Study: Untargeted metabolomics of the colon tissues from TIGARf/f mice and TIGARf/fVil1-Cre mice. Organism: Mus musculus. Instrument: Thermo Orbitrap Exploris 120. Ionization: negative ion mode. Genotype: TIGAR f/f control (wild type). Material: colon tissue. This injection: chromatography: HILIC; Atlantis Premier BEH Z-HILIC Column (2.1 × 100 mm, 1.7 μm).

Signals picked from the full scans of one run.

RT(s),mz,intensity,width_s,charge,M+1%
285,203.0866,1.3e6,4,-,-
285,125.0245,1.2e6,4,1,8
285,225.0616,9.8e5,4,-,-
285,173.0091,8.0e5,5,-,-
285,222.0619,5.6e5,3,-,-
285,113.0244,4.6e5,4,-,-
285,646.2150,3.8e5,4,2,56
285,168.9894,1.1e6,5,-,-
285,305.0232,4.5e5,4,-,-
285,86.0009,3.4e5,1,-,-
285,261.0286,3.7e5,4,-,-
286,112.0517,1.7e6,8,-,-
286,281.0279,1.0e6,7,-,-
286,89.0244,3.2e6,2,-,-
286,141.0175,3.2e6,1,-,-
286,83.0139,2.8e6,2,-,-
286,213.9969,6.9e5,12,-,-
286,74.0248,1.2e6,4,-,-
286,117.0194,1.1e6,5,-,-
286,183.0299,3.8e5,2,-,-
286,249.0616,3.7e5,9,-,-
286,405.0283,3.7e5,9,1,25
287,88.0404,2.5e6,2,-,-
287,277.0565,1.2e6,4,1,15
287,217.0030,8.7e5,14,-,-
287,146.9660,6.1e5,2,-,-
287,234.9837,5.1e5,8,-,-
287,343.0277,4.5e5,8,1,15
287,251.0174,4.0e5,5,-,-
287,180.0595,1.5e6,1,-,-
287,275.9973,4.2e5,8,1,11
287,116.0717,3.7e5,8,-,-
288,183.9863,9.9e5,7,-,-
288,83.0139,9.6e5,1,-,-
288,347.1025,3.6e5,6,-,-
288,200.0564,6.7e5,4,-,-
289,71.0139,2.5e6,4,-,-
289,417.5708,1.3e6,8,2,35
289,85.0295,1.1e6,2,-,-
289,83.0251,5.9e5,6,-,-
289,75.0088,6.0e5,4,-,-
290,71.0139,1.2e6,3,-,-
290,168.9894,1.1e6,2,-,-
290,146.9660,9.7e5,1,-,-
290,74.0248,9.3e5,4,-,-
290,258.9918,5.9e5,5,1,11
290,85.0043,3.5e5,3,-,-
291,87.0088,3.2e6,5,-,-
291,135.0299,3.5e5,3,-,-
291,264.1089,5.2e5,4,1,14
291,280.0286,4.0e5,12,-,-
291,274.1773,1.1e6,4,1,13
291,85.0295,1.1e6,3,-,-
291,320.0922,8.1e5,4,1,14
291,299.1362,3.3e5,4,1,14
292,88.0404,2.0e6,11,-,-
292,161.0456,7.9e5,5,-,-
292,321.1304,5.2e5,4,1,14
292,75.0088,5.6e5,2,1,4
292,135.0299,3.4e5,13,1,7
292,87.0451,4.4e5,1,-,-
293,143.9915,4.1e5,5,-,-
293,146.9660,1.5e6,7,-,-
293,217.0030,9.3e5,9,-,-
294,131.0350,1.6e6,3,1,6
294,87.0451,6.3e5,1,1,6
294,116.9286,3.2e5,2,-,-
294,75.0088,3.9e5,5,-,-
295,131.0826,2.6e6,2,-,-
295,111.0088,4.3e5,1,-,-
295,154.0622,5.0e5,1,-,-
295,85.0295,4.7e5,2,-,-
295,542.0694,4.0e5,4,-,-
296,200.0564,9.8e5,5,-,-
296,87.0088,1.0e6,3,-,-
296,337.0777,8.3e5,3,1,15
296,174.0884,2.6e6,4,1,6
296,259.0660,1.0e6,4,1,7
296,256.0915,7.7e5,4,1,10
296,111.0088,4.4e5,3,-,-
296,371.1655,3.2e5,3,1,13
297,101.0244,1.0e6,2,-,-
297,200.0564,9.7e5,3,-,-
297,154.0622,5.1e5,4,-,-
297,89.0244,1.9e6,5,-,-
297,378.1038,1.0e6,4,1,16
297,83.0251,6.5e5,9,-,-
298,378.0972,2.6e6,4,1,14
298,400.0792,3.6e5,4,1,14
298,99.0084,6.6e5,1,-,-
298,131.0350,2.9e6,2,1,5
298,594.0620,1.3e6,4,-,-
298,87.0451,1.1e6,2,1,6
298,298.0239,2.0e6,13,-,-
298,243.0275,4.5e5,4,-,-
299,217.0030,8.9e5,9,-,-
299,116.9286,3.9e5,4,-,-
299,146.9660,1.6e6,3,-,-
300,140.0118,7.1e5,1,-,-
301,101.0244,8.7e5,5,-,-
301,114.0561,6.7e5,2,-,-
301,146.9660,8.5e5,2,-,-
301,147.0299,1.4e6,1,-,-
301,168.9893,1.2e6,2,-,-
302,101.0244,1.0e6,1,-,-
302,74.0247,7.0e5,4,-,-
302,533.0894,4.6e5,5,-,-
302,362.0852,3.9e5,5,-,-
302,140.0118,3.1e6,2,-,-
302,89.0244,2.1e6,4,-,-
302,158.0458,7.5e5,2,1,9
302,83.0251,6.8e5,4,-,-
302,215.0456,4.2e5,2,-,-
302,88.0404,1.9e6,3,-,-
302,85.0043,3.6e5,9,-,-
302,185.0568,1.6e6,2,1,11
302,114.0561,1.3e6,3,1,6
302,418.0922,9.4e5,3,1,21
302,167.0462,5.6e5,2,-,-
302,925.1617,5.0e5,4,-,-
302,260.0888,3.5e5,3,-,-
303,179.0561,1.9e6,2,-,-
303,704.0981,6.4e5,4,1,17
303,228.0513,6.0e5,4,-,-
303,171.0064,3.5e5,4,-,-
303,145.0506,3.2e5,3,-,-
303,688.1241,1.5e6,4,1,21
303,202.0788,1.5e6,4,1,17
303,296.0517,1.4e6,5,1,9
303,306.0766,1.2e6,4,1,13
303,467.0601,1.2e6,4,1,11
303,87.0087,1.1e6,4,-,-
303,666.1424,8.2e5,3,1,24
303,881.1980,5.8e5,3,1,35
303,525.1577,3.7e5,4,-,-
303,292.0299,3.7e5,4,1,17
303,152.9959,2.8e6,4,1,4
303,429.1041,1.2e6,3,1,16
303,306.0290,6.5e5,4,1,19
303,903.1800,6.1e5,4,1,35
303,71.0139,5.5e5,10,-,-
303,201.0710,4.7e5,4,1,15
303,859.2159,4.2e5,2,1,29
304,200.0565,2.5e6,4,1,11
304,78.9590,1.4e6,4,-,-
304,313.9739,1.4e6,3,1,11
304,147.0299,1.3e6,2,-,-
304,101.0244,1.3e6,2,-,-
304,168.9894,1.3e6,5,-,-
304,291.0374,8.1e5,5,1,18
304,202.0721,7.0e5,3,-,-
304,270.1096,5.2e5,3,1,17
304,215.0457,5.0e5,2,-,-
304,286.0603,4.9e5,5,-,-
304,539.1494,4.4e5,3,1,28
304,503.1758,4.3e5,2,1,23
304,324.0936,3.3e6,4,1,13
304,410.5630,2.8e6,5,2,30
304,625.2573,2.1e6,4,1,31
304,230.9968,8.9e5,1,-,-
304,203.0867,8.2e5,4,-,-
304,246.0442,4.8e5,5,-,-
304,435.1728,4.2e5,3,1,18
304,941.1354,3.7e5,4,1,29
304,145.0143,3.5e5,4,-,-
304,179.0561,1.8e6,4,1,7
304,103.0037,8.1e5,5,-,-
304,822.1341,5.5e5,4,-,-
304,236.0775,4.2e5,4,-,-
304,887.2912,6.3e5,2,1,36
304,255.0722,4.0e5,4,-,-
304,310.1020,3.5e5,5,1,12
304,134.0473,3.2e5,7,-,-
305,597.1914,5.2e5,2,1,23
305,116.0353,4.9e5,3,-,-
305,88.0404,1.9e6,8,-,-
305,89.0244,1.8e6,5,-,-
305,112.0517,1.5e6,10,-,-
305,99.0088,5.2e5,1,-,-
305,735.2314,4.0e5,3,1,32
305,239.1150,1.3e6,4,1,11
306,445.1308,8.0e5,3,1,17
306,99.0088,4.5e5,2,-,-
306,672.2357,6.0e5,4,-,-
307,217.0030,8.5e5,10,-,-
307,143.9915,3.7e5,4,-,-
307,230.9969,2.3e6,4,1,9
307,116.9286,4.0e5,2,-,-
307,141.0170,2.9e6,11,-,-
307,146.9660,2.1e6,4,-,-
308,200.0564,5.7e5,1,-,-
308,116.9286,4.1e5,2,-,-
308,239.0398,4.1e5,4,-,-
308,154.0622,6.6e5,5,1,7
308,99.0088,4.5e5,7,-,-
309,168.9894,1.1e6,2,-,-
309,83.0251,6.4e5,12,-,-
309,194.9059,4.3e5,2,-,-
309,366.0139,3.5e5,3,1,11
309,350.0398,6.8e5,4,-,-
